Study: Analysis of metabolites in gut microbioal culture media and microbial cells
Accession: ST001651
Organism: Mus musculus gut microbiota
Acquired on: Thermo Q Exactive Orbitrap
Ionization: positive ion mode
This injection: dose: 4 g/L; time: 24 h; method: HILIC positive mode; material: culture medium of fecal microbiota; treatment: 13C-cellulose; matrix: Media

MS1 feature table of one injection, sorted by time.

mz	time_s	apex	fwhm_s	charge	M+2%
290.1454	673	5.2e5	13	-	-
388.0723	673	4.6e5	13	1	-
373.1823	675	1.7e6	13	1	-
105.0372	676	1.1e6	7	-	-
308.6556	676	7.2e5	11	2	-
359.1666	678	1.2e6	14	1	-
130.1137	679	1.7e6	6	-	-
148.1435	681	3.4e6	6	1	-
399.0341	681	1.7e6	11	1	-
319.1606	681	6.2e5	11	1	-
301.1501	683	8.7e5	11	1	-
133.1246	683	8.6e5	11	-	-
279.6857	683	7.2e5	44	2	-
89.1078	685	5.5e6	16	-	-
104.1073	685	8.6e5	21	-	-
88.1126	685	7.3e5	36	-	-
272.1349	685	6.5e5	13	1	-
398.0136	685	4.9e5	11	-	-
122.0635	686	4.9e6	23	1	6
105.0372	686	2.3e6	21	1	6
100.0761	686	2.2e6	16	-	-
219.1336	686	7.8e5	14	1	-
116.0982	688	5.8e5	26	-	-
228.1704	688	5.7e5	33	-	-
376.9955	689	6.2e5	14	-	-
337.1710	691	5.6e5	11	-	-
457.2143	691	5.2e5	11	1	-
145.1273	691	5.2e5	14	-	-
406.1382	691	5.0e5	11	-	-
205.1005	692	6.2e5	13	-	-
400.0293	693	5.5e6	11	1	13
424.0036	693	2.0e6	23	1	22
277.1501	693	1.8e6	11	1	-
309.1650	693	8.5e5	16	1	-
111.0919	693	5.4e5	37	-	-
321.1285	693	4.7e5	11	-	-
240.9653	693	4.6e5	14	-	-
146.1307	695	6.5e5	19	-	-
131.1175	696	4.8e6	14	1	-
102.1281	696	2.6e6	113	-	-
147.1127	696	1.9e6	9	1	10
233.1879	696	1.2e6	20	1	-
128.0706	696	5.6e5	79	-	-
133.1246	698	3.3e6	20	-	-
100.0761	699	2.2e6	19	-	-
231.1812	699	9.5e5	21	1	-
331.1605	699	9.0e5	13	1	-
147.1127	701	2.2e6	9	1	-
102.1281	702	2.4e6	6	-	-
409.1743	702	5.4e5	11	1	-
395.9725	703	3.5e6	24	1	22
272.9373	703	5.6e5	23	-	-
70.0659	703	5.1e5	13	-	-
85.0766	703	4.8e5	77	-	-
329.1561	705	1.9e6	13	1	-
113.1076	705	1.4e6	19	-	-
158.1651	705	5.5e5	59	-	-
308.6555	706	1.8e6	13	2	-
377.1295	706	6.7e5	13	-	-
416.9904	708	5.4e6	13	1	16
487.2136	709	1.1e6	11	1	6
505.0903	709	5.0e5	13	1	15
400.0293	712	1.8e6	11	1	13
233.1240	712	1.7e6	14	1	-
343.1129	712	1.3e6	13	1	-
272.1963	712	9.5e5	23	-	-
462.0482	712	5.0e5	14	-	-
102.1281	714	2.7e6	11	1	-
383.0027	714	5.3e5	13	-	-
161.1283	716	1.9e6	17	-	-
270.1919	718	1.1e6	42	-	-
76.0949	718	9.3e5	17	-	-
135.0916	718	7.7e5	34	-	-
146.1651	718	7.7e5	24	1	28
149.1469	718	6.1e5	21	1	-
359.1666	719	1.8e6	11	1	-
123.0918	719	9.4e5	69	1	-
300.1946	719	7.6e5	54	1	-
73.0849	719	6.0e5	21	-	-
86.0970	721	1.2e6	100	-	-
121.0649	721	8.5e5	6	-	-
176.0010	721	5.9e5	13	-	-
437.2419	721	5.8e5	14	1	-
209.1283	722	1.6e6	23	1	-
102.1281	724	2.7e6	17	-	-
138.0913	724	2.1e6	59	-	-
153.1021	724	1.9e6	23	1	-
75.1005	724	1.4e6	56	-	-
70.0659	724	5.4e5	14	-	-
227.1520	724	5.3e5	23	-	-
160.1079	724	4.8e5	23	-	-
284.1964	724	4.6e5	87	-	-
307.0588	725	5.3e6	9	1	5
321.0745	725	2.5e6	10	1	6
242.1607	725	1.2e6	21	1	-
378.0957	725	6.8e5	7	-	-
227.1388	725	5.7e5	27	-	-
301.9815	726	1.1e6	10	1	13
104.1073	726	9.6e5	9	-	-
346.9739	726	7.0e5	11	-	-
349.0693	729	5.8e5	11	1	-
274.0044	729	4.7e5	10	-	-
200.9911	732	3.0e6	10	1	9
217.9937	732	2.2e6	11	1	11
133.0277	732	2.1e6	10	-	-
343.0080	732	2.0e6	13	1	11
263.9990	732	1.4e6	10	1	7
351.0671	732	7.4e5	16	1	11
317.0796	732	6.2e5	20	-	-
270.0095	734	2.2e6	10	1	10
273.0898	734	7.1e5	19	1	-
100.0761	735	2.1e6	14	-	-
104.1073	735	1.7e6	19	-	-
275.1741	735	4.7e5	27	-	-
374.1186	736	6.4e5	10	1	-
272.9840	736	5.8e5	13	-	-
129.0916	738	1.3e6	9	-	-
398.9800	739	5.7e5	13	-	-
398.2058	739	4.8e5	16	-	-
100.0760	741	1.9e6	6	-	-
147.1151	741	4.5e5	10	-	-
195.1127	742	5.1e6	26	1	1
138.0912	742	2.8e6	17	1	-
430.0762	742	7.9e5	10	1	14
90.0918	744	9.8e5	27	-	-
111.0919	744	6.3e5	43	-	-
70.0659	744	5.0e5	23	-	-
102.1281	745	3.2e6	10	-	-
337.1710	745	6.8e5	16	1	-
423.2262	746	8.5e5	16	1	-
76.0948	748	9.4e5	9	-	-
213.1349	749	1.2e6	19	1	-
90.0918	751	1.1e6	16	-	-
359.9689	751	5.3e5	13	-	-
138.0912	752	2.2e6	4	-	-
76.0948	752	9.2e5	11	-	-
148.1717	752	5.8e5	24	-	-
358.6814	754	4.5e5	16	2	-
138.0911	755	2.1e6	47	-	-
100.0761	758	2.8e6	17	-	-
218.1284	758	7.1e5	31	-	-
234.1209	758	6.2e5	20	-	-
117.1015	759	4.6e6	7	-	-
129.1022	759	5.0e5	23	-	-
132.1150	761	3.3e6	7	-	-
172.1442	761	7.5e5	20	-	-
116.0938	761	6.3e5	9	-	-
158.1287	761	4.8e5	19	-	-
72.0451	762	1.1e6	9	-	-
124.0759	762	5.4e5	17	-	-
184.1806	762	4.7e5	26	-	-
133.1170	764	1.4e6	20	-	-
131.1093	765	1.4e6	10	-	-
133.1146	765	1.0e6	17	-	-
131.1276	765	1.0e6	23	-	-
131.1047	765	6.7e5	9	-	-
131.1127	766	4.9e6	11	-	-
100.0760	766	4.5e6	9	-	-
133.1191	766	3.9e6	11	-	-
131.1108	766	2.0e6	20	-	-
132.1150	768	5.3e6	10	-	-
114.0949	769	1.2e6	29	-	-
133.1329	769	9.3e5	20	-	-
135.1015	769	9.2e5	365	-	-
73.0848	769	9.1e5	53	-	-
113.1076	771	1.3e6	37	-	-
263.2346	771	6.1e5	13	-	-
90.0554	771	5.1e5	9	-	-
102.0827	772	3.8e6	10	-	-
157.1333	772	1.5e6	24	-	-
74.0518	772	1.2e6	17	-	-
579.4620	772	6.2e5	16	-	-
134.1215	774	4.8e6	33	-	-
153.0996	774	7.2e5	26	-	-
183.1126	775	8.4e5	24	-	-
131.1242	776	4.7e6	13	-	-
133.1649	776	1.9e6	27	-	-
159.1399	776	9.5e5	21	-	-
115.0886	776	9.3e5	30	-	-
74.0518	776	9.0e5	17	-	-
155.1064	776	7.1e5	17	-	-
116.1313	776	6.2e5	19	-	-
114.0585	776	5.1e5	27	-	-
102.0827	779	4.0e6	17	-	-
116.0938	779	1.2e6	26	-	-
117.0952	779	9.4e5	21	-	-
577.4555	779	6.9e5	13	-	-
72.0451	781	1.4e6	19	-	-
118.1055	781	9.0e5	26	-	-
109.0763	782	1.0e6	20	-	-
131.1343	784	4.9e5	11	-	-
111.0919	785	7.8e5	17	-	-
303.9971	785	5.2e5	10	-	-
70.0659	786	6.1e5	11	-	-
72.0452	788	9.0e5	11	-	-
102.1281	789	3.3e6	49	-	-
131.1139	789	3.3e6	10	-	-
133.1297	792	1.3e6	10	-	-
76.0763	794	3.0e6	13	-	-
131.1588	794	6.7e5	10	-	-
76.0949	796	7.8e5	16	-	-
93.1212	796	4.8e5	17	-	-
118.0864	799	2.5e6	10	-	-
132.1151	799	1.2e6	9	-	-
70.0659	799	5.1e5	21	-	-
102.1281	801	3.3e6	19	-	-
113.1076	801	1.4e6	23	-	-
359.9690	809	1.2e6	13	1	18
129.1023	811	1.1e6	33	-	-
76.0948	812	9.7e5	7	-	-
215.0925	816	3.1e6	52	-	-
252.1702	816	4.7e5	22	-	-
76.0949	818	1.0e6	10	-	-
113.1076	819	1.8e6	17	-	-
102.1281	821	3.9e6	13	-	-
111.0919	821	7.9e5	93	-	-
88.0762	821	6.8e5	29	-	-
116.1072	821	5.2e5	87	-	-
70.0659	821	5.0e5	9	-	-
86.0970	822	9.4e5	14	-	-
100.0761	825	2.1e6	6	-	-
138.0912	825	1.9e6	16	-	-
300.1945	825	1.6e6	83	-	-
327.9970	826	3.2e6	10	1	13
139.1228	826	1.3e6	30	-	-
175.1438	826	9.9e5	40	-	-
175.0864	826	5.2e5	43	-	-
161.1072	828	1.4e6	42	1	-
76.0948	828	1.2e6	26	-	-
148.1717	828	1.0e6	72	-	-
93.1212	828	7.5e5	66	-	-
158.1650	828	6.0e5	87	-	-
104.0709	828	5.4e5	44	-	-
497.9496	828	5.2e5	11	1	26
281.9917	828	4.9e5	9	-	-
118.1227	828	4.7e5	62	-	-
102.1280	829	2.9e6	16	-	-
100.1124	834	2.1e6	19	1	-
113.1075	838	1.3e6	10	-	-
173.1395	838	1.0e6	27	1	-
175.1464	838	4.6e5	19	-	-
116.0982	839	4.4e6	33	-	-
132.1212	839	3.0e6	9	-	-
100.1124	839	2.3e6	24	-	-
104.0709	845	5.2e5	19	-	-
118.1227	845	4.6e5	7	-	-
222.1209	847	6.8e5	29	-	-
213.1230	848	2.2e6	34	1	-
139.1229	848	1.4e6	49	-	-
113.1075	848	1.3e6	7	-	-
285.6709	848	8.6e5	16	2	-
99.0921	848	7.0e5	32	-	-
87.1003	848	5.7e5	14	-	-
138.0912	849	2.0e6	19	-	-
183.1126	849	1.1e6	26	-	-
130.0863	851	2.2e6	7	-	-
411.2262	851	6.1e5	26	1	-
102.1281	855	3.4e6	9	-	-
146.1650	855	3.3e6	72	1	-
113.1076	855	1.5e6	39	-	-
76.0948	855	1.0e6	9	-	-
128.0706	855	9.9e5	10	1	-
186.1235	855	5.8e5	30	-	-
76.0763	855	4.9e5	37	-	-
70.0659	855	4.7e5	16	-	-
130.0863	857	3.5e6	16	1	2
100.0761	857	2.0e6	40	-	-
138.0913	857	1.9e6	20	-	-
129.1023	857	1.4e6	16	1	-
114.0916	861	2.4e6	9	-	-
128.0707	861	1.1e6	16	-	-
102.1281	864	3.4e6	7	-	-
238.1182	864	9.0e5	16	1	-
70.0659	867	5.5e5	11	-	-
104.0709	871	8.2e5	37	-	-
203.0516	872	6.8e5	19	-	-
317.0796	872	6.6e5	20	-	-
269.0111	872	4.7e5	11	-	-
149.0048	874	4.5e6	13	-	-
102.1281	874	3.8e6	11	-	-
279.9755	874	1.4e6	14	-	-
117.1024	874	1.3e6	32	-	-
261.1296	874	1.3e6	16	1	-
401.1183	874	1.2e6	13	1	-
237.0392	874	9.1e5	14	-	-
88.0762	874	8.6e5	39	-	-
334.0222	874	7.1e5	19	-	-
192.0323	874	6.4e5	20	-	-
176.9613	874	5.9e5	14	-	-
146.0269	874	5.0e5	100	-	-
410.9462	874	4.9e5	14	-	-
205.0673	875	4.3e6	21	1	-
118.0864	875	2.9e6	113	-	-
309.0203	875	1.9e6	16	1	10
303.0640	875	9.2e5	20	1	-
345.9535	875	6.3e5	10	-	-
70.0659	875	5.2e5	16	-	-
177.0360	875	4.7e5	14	-	-
259.1140	877	3.3e6	16	1	9
257.0983	878	5.3e6	16	1	9
231.0828	878	8.9e5	19	-	-
188.0010	878	6.0e5	13	-	-
313.9815	881	1.9e6	10	1	18
100.0760	882	2.0e6	20	-	-
291.1513	882	1.1e6	33	1	-
73.0848	884	4.3e6	20	-	-
215.6545	884	1.4e6	21	2	-
364.0690	884	8.1e5	13	-	-
552.9555	884	5.5e5	13	1	29
62.0609	887	6.9e5	10	-	-
135.1015	892	8.8e5	76	-	-
209.1281	892	5.0e5	14	1	-
133.0971	894	1.6e6	7	-	-
189.1595	894	1.0e6	13	1	-
249.1572	894	7.5e5	13	2	-
138.0912	895	2.0e6	46	-	-
139.1228	895	1.4e6	16	-	-
300.1945	895	1.4e6	57	1	6
113.1075	895	1.4e6	14	-	-
156.1494	895	6.1e5	239	-	-
70.0659	895	5.7e5	20	-	-
115.0868	900	5.9e5	20	1	-
133.0971	901	2.4e6	11	1	-
116.0708	901	2.2e6	13	1	5
62.0609	902	2.2e6	14	1	-
113.1075	904	2.2e6	7	-	-
131.1179	904	1.6e6	13	-	-
118.1228	904	5.1e5	97	-	-
132.1019	905	3.0e6	65	-	-
139.1228	905	1.9e6	7	-	-
100.0761	905	1.9e6	11	-	-
143.1542	905	1.1e6	198	-	-
115.1232	905	1.1e6	123	-	-
111.0919	905	9.0e5	33	1	-
243.1335	905	7.5e5	46	-	-
520.9834	907	6.1e5	14	1	24
531.9373	910	4.6e5	17	1	26
102.1280	912	3.6e6	9	-	-
139.1228	912	1.2e6	17	-	-
76.0948	912	1.0e6	32	-	-
133.1245	912	8.0e5	23	-	-
104.0709	912	4.8e5	13	-	-
146.1650	914	3.9e6	27	-	-
90.0918	914	1.7e6	7	-	-
131.1179	914	1.3e6	6	-	-
245.9884	914	5.2e5	11	-	-
86.0969	915	9.7e5	6	-	-
133.5842	917	3.2e6	9	-	-
100.0760	920	1.9e6	14	-	-
125.0710	920	7.5e5	11	-	-
134.0858	920	5.3e5	22	-	-
133.5842	921	4.0e6	6	-	-
113.1075	921	1.4e6	17	-	-
246.1808	923	2.0e6	17	1	-
499.9653	923	5.7e5	14	1	28
288.1424	923	4.7e5	22	-	-
125.0710	925	6.7e5	7	-	-
100.0760	928	1.9e6	10	-	-
169.0970	928	1.6e6	19	1	-
397.2106	928	1.0e6	16	1	-
86.0969	928	9.6e5	30	-	-
319.1605	930	4.7e5	22	1	-
208.1053	931	8.1e5	16	1	-
90.0918	933	3.2e6	19	-	-
139.1228	933	1.4e6	24	-	-
122.0965	933	9.9e5	57	-	-
73.0655	933	5.9e5	37	-	-
174.1235	933	5.0e5	20	-	-
75.1008	937	1.1e6	6	-	-
102.1280	940	3.9e6	27	-	-
90.0918	940	2.9e6	20	-	-
100.0760	940	2.1e6	14	-	-
86.0606	940	5.9e5	37	-	-
70.0659	940	5.5e5	29	-	-
104.0709	940	4.9e5	129	-	-
138.0912	941	2.0e6	23	-	-
113.1075	941	1.7e6	20	-	-
207.1126	941	1.5e6	17	1	-
111.0919	941	5.9e5	32	-	-
228.1703	941	4.5e5	22	1	-
161.1283	943	5.0e5	17	-	-
146.1650	947	4.8e6	46	-	-
189.1344	947	3.2e6	17	1	-
100.0760	947	2.0e6	9	-	-
76.0948	947	9.1e5	21	-	-
188.1391	947	7.5e5	17	-	-
70.0659	947	5.0e5	16	-	-
113.1075	948	1.5e6	10	-	-
117.1024	948	4.5e5	23	-	-
226.1182	953	5.3e5	26	1	-
100.0761	954	2.2e6	6	-	-
167.0813	954	1.1e6	34	1	-
118.0864	956	2.5e6	44	-	-
265.1266	956	1.8e6	27	1	-
157.1334	956	1.1e6	24	-	-
138.0912	957	2.1e6	36	-	-
158.1174	957	1.5e6	17	-	-
485.2820	957	1.2e6	16	1	-
238.1157	957	9.1e5	37	1	-
454.2319	957	6.4e5	24	1	-
